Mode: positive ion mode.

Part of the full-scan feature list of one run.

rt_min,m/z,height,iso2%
7.51,628.536,2.9e3,-
7.51,359.240,2.8e3,-
7.51,111.091,2.6e3,-
7.52,256.263,1.2e4,-
7.52,362.237,2.5e3,-
7.52,343.286,9.2e3,-
7.52,284.913,2.6e3,-
7.54,311.151,8.8e3,-
7.54,460.273,3.6e3,-
7.54,318.227,3.3e3,-
7.54,293.177,3.0e3,-
7.54,381.297,2.9e3,-
7.54,352.178,9.4e3,-
7.54,334.205,4.2e3,-
7.54,354.172,3.4e3,-
7.54,238.222,2.8e3,-
7.55,219.210,6.3e3,-
7.55,385.345,4.2e3,-
7.55,755.494,6.1e3,23
7.56,377.185,1.7e4,-
7.56,796.548,1.3e4,-
7.56,753.362,1.2e4,47
7.56,804.398,1.1e4,9
7.56,325.138,9.4e3,-
7.56,529.256,8.5e3,-
7.56,703.450,7.8e3,-
7.56,378.182,7.6e3,-
7.56,360.210,7.0e3,-
7.56,585.316,4.8e3,-
7.56,714.950,4.2e3,-
7.56,781.392,3.6e3,-
7.56,490.220,3.4e3,-
7.56,721.558,3.3e3,-
7.57,718.571,2.9e3,-
7.57,757.377,3.0e3,-
7.58,628.544,2.7e3,-
7.58,259.170,1.7e4,-
7.58,583.324,1.3e4,-
7.58,484.437,1.3e4,-
7.58,712.452,3.1e3,-
7.58,739.402,2.7e3,-
7.59,327.216,1.5e4,-
7.59,221.154,1.4e4,-
7.59,669.416,1.1e4,11
7.59,305.562,1.0e4,-
7.59,235.169,8.4e3,-
7.59,832.577,7.7e3,-
7.59,740.481,7.2e3,-
7.59,687.392,6.5e3,42
7.59,577.519,5.0e3,-
7.59,717.683,4.5e3,-
7.59,207.137,4.2e3,-
7.59,876.570,2.9e3,-
7.59,218.151,2.8e3,-
7.59,792.589,2.8e3,-
7.59,429.154,2.7e3,-
7.59,128.061,2.6e3,-
7.59,118.065,1.4e4,-
7.59,766.568,1.0e4,-
7.59,605.549,6.9e3,-
7.59,627.532,6.7e3,-
7.59,565.313,6.6e3,-
7.59,359.165,6.1e3,-
7.59,365.160,3.9e3,-
7.59,245.227,2.6e3,-
7.60,411.181,8.0e3,-
7.60,584.326,3.8e3,-
7.60,417.199,2.6e3,-
7.61,341.304,1.1e4,-
7.61,623.315,1.6e4,-
7.61,633.520,4.1e3,-
7.61,283.285,3.7e3,-
7.61,480.348,2.6e3,-
7.62,645.297,3.1e3,-
7.62,425.288,7.7e3,-
7.64,217.104,5.5e3,-
7.64,384.308,3.1e3,-
7.64,283.278,3.0e3,-
7.64,284.910,2.8e3,-
7.64,606.554,2.7e3,-
7.65,225.914,3.5e3,-
7.65,111.091,2.7e3,-
7.65,751.409,3.2e3,-
7.65,163.098,2.5e3,-
7.66,369.209,8.6e3,-
7.66,174.126,3.1e3,-
7.67,387.183,1.2e4,34
7.67,343.285,9.1e3,-
7.67,375.226,9.6e3,-
7.68,459.283,9.7e3,-
7.68,338.346,3.9e3,-
7.68,603.534,7.6e3,-
7.68,182.962,3.8e3,-
7.68,362.245,3.1e3,-
7.68,625.520,2.6e3,-
7.68,175.146,2.5e3,-
7.69,281.247,1.4e4,-
7.69,794.593,8.5e3,-
7.69,824.549,6.1e3,22
7.69,360.220,4.9e3,-
7.69,723.494,3.5e3,-
7.69,836.608,3.3e3,-
7.69,790.558,3.0e3,-
7.69,303.216,2.9e3,-
7.69,797.579,2.8e3,-
7.69,325.212,1.3e4,-
7.69,850.553,1.2e4,11
7.69,876.569,7.6e3,28
7.69,798.539,7.4e3,-
7.69,481.266,7.0e3,-
7.69,335.167,6.0e3,-
7.69,344.242,5.9e3,17
7.69,804.549,5.7e3,-
7.69,546.488,5.6e3,-
7.69,848.540,5.4e3,-
7.69,792.584,5.2e3,-
7.69,666.475,4.9e3,-
7.69,755.538,4.6e3,-
7.69,639.388,4.5e3,69
7.69,740.554,4.4e3,-
7.69,793.546,4.0e3,-
7.69,393.199,4.0e3,-
7.69,728.566,3.7e3,-
7.69,757.552,3.3e3,-
7.69,707.374,3.2e3,-
7.69,628.537,2.9e3,-
7.69,782.857,2.6e3,-
7.70,666.483,5.1e3,-
7.70,341.160,3.6e3,-
7.70,601.517,2.7e3,-
7.71,265.250,4.3e3,-
7.72,357.297,4.6e3,-
7.73,429.297,7.7e3,-
7.73,407.316,6.9e3,-
7.73,284.913,2.9e3,-
7.74,415.235,8.4e3,-
7.74,353.266,6.3e3,-
7.74,229.142,5.1e3,-
7.74,399.256,3.7e3,-
7.75,413.267,1.1e4,-
7.75,709.493,4.2e3,-
7.75,560.412,2.6e3,-
7.76,672.525,3.1e3,-
7.77,814.687,2.9e3,-
7.77,414.271,2.6e3,-
7.78,280.098,4.1e3,-
7.78,628.499,4.3e3,-
7.79,510.354,7.3e3,-
7.79,210.127,7.3e3,-
7.79,752.521,4.0e3,-
7.80,281.212,2.6e3,-
7.80,552.402,1.2e4,-
7.80,559.134,2.8e3,29
7.81,217.104,6.6e3,-
7.81,584.474,5.4e3,-
7.81,384.308,3.2e3,-
7.81,331.262,7.2e3,-
7.81,236.070,3.6e3,-
7.81,414.328,2.7e3,-
7.82,375.225,6.6e3,-
7.82,437.194,5.0e3,-
7.82,706.585,2.8e3,-
7.82,357.299,1.5e4,-
7.82,413.266,1.1e4,-
7.82,459.284,6.0e3,-
7.82,721.405,2.7e3,-
7.83,379.282,1.4e4,-
7.83,265.253,9.6e3,-
7.83,540.444,5.9e3,-
7.83,441.252,4.9e3,-
7.83,400.304,4.0e3,-
7.83,362.238,3.6e3,-
7.83,536.371,6.4e3,-
7.83,538.485,3.4e3,-
7.84,762.592,1.2e4,-
7.84,337.104,3.7e3,-
7.84,578.416,6.1e3,-
7.85,496.420,4.8e3,-
7.85,501.377,3.3e3,-
7.85,438.501,2.8e3,-
7.85,363.182,1.4e4,41
7.85,345.209,3.2e3,-
7.85,748.594,2.8e3,-
7.86,351.225,5.1e3,-
7.86,484.471,4.4e3,-
7.86,100.510,4.2e3,-
7.86,728.565,3.2e3,-
7.87,98.961,1.3e4,-
7.87,457.350,4.9e3,-
7.87,167.989,3.3e3,-
7.87,371.101,7.6e3,24
7.87,355.070,5.8e3,-
7.88,69.994,2.6e3,-
7.88,539.349,1.1e4,-
7.88,99.512,9.3e3,-
7.89,165.990,7.3e3,-
7.90,280.098,4.1e3,-
7.90,284.910,2.9e3,-
7.91,143.959,8.0e3,-
7.91,236.070,4.0e3,-
